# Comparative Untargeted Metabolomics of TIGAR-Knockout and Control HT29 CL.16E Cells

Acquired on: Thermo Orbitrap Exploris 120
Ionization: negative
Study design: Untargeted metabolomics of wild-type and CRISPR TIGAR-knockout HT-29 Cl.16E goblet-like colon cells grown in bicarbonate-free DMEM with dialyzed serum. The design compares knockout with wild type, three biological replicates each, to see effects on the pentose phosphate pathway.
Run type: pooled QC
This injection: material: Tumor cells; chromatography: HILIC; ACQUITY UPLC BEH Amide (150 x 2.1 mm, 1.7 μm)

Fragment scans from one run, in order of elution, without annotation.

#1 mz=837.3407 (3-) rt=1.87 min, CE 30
# m/z  intensità
202.0788  999
203.0860  468
253.2189  137
409.3238  109
409.9865  277
410.6537  155
426.3229  148
426.9882  236
427.6533  223
428.3211  175
489.4942  154
490.4904  174
491.4900  114
499.6623  122
514.9968  108
515.9922  158
517.9918  122
543.4988  128

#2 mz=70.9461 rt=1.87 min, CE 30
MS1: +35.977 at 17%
# m/z  intensità
41.4245  142
42.1162  103
43.6244  117
44.0151  106
45.3830  104
48.2669  101
48.8155  126
56.0079  109
56.1792  110
57.6086  107
58.2930  100
58.3127  112
62.3373  109
62.7715  112
63.2722  102
64.6790  105
68.8354  105
70.9461  999

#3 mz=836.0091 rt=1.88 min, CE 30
# m/z  intensità
92.9279  201
140.9759  157
142.9734  107
195.9767  66
202.0555  66
202.0788  999
203.0863  395
281.2486  66
434.4945  66
436.4924  68
460.9932  115
461.9898  166
462.9884  163
479.9920  87
488.4962  106
489.4935  128
490.4944  108
497.6620  81

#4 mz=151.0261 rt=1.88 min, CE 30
# m/z  intensità
41.9986  371
66.0097  312
79.9572  475
80.9651  284
92.9279  756
106.9812  312
108.0457  999
114.9366  538
116.9345  697
122.9761  364

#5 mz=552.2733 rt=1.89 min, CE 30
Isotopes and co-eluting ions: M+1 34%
# m/z  intensità
59.0141  74
59.0825  27
70.9461  42
78.9593  58
140.0119  312
140.9757  45
176.0622  29
195.9757  30
196.0381  158
197.9750  31
202.0788  999
203.0863  384
229.1969  86
242.0441  149
283.2437  241
284.2465  52
327.2324  404
328.2376  77

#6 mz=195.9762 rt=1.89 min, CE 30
# m/z  intensità
70.9462  34
72.9432  35
87.9729  30
89.9697  22
124.0408  33
125.0163  999
151.0515  43
152.0269  229

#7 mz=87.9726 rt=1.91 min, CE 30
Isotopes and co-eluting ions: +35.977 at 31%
# m/z  intensità
41.0032  735
43.0190  870
70.9462  999

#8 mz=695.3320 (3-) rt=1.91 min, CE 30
# m/z  intensità
202.0788  999
203.0864  710
253.2171  94
355.9855  89
356.9839  88
382.4881  145
383.4866  133
384.4829  87
408.9838  98
409.9878  127
410.9890  116
411.9852  112
436.4896  165
461.9896  91
462.9890  164
463.9851  103
464.4736  91
464.9857  128

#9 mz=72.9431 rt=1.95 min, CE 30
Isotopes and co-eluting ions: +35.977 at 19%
# m/z  intensità
41.3002  155
44.7336  138
44.9983  659
48.6241  157
54.2143  158
59.6046  154
61.0176  149
65.8737  175
72.9432  999

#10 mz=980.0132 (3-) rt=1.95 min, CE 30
# m/z  intensità
202.0788  999
202.1021  72
203.0862  794
462.9879  133
463.6631  83
479.9962  137
480.6562  112
481.3266  161
481.9948  83
497.6606  195
498.3245  321
498.9884  354
499.3219  89
499.6614  158
500.3275  135
515.9936  70
517.6454  72
2426.2339  75

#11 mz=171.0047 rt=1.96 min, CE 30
# m/z  intensità
40.9342  222
41.9986  496
66.0096  253
87.0889  170
114.0195  221
134.8651  999
136.8623  939
141.0466  232
143.0620  709
144.0458  659

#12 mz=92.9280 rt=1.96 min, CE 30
# m/z  intensità
65.0145  37
66.0097  42
92.9280  999
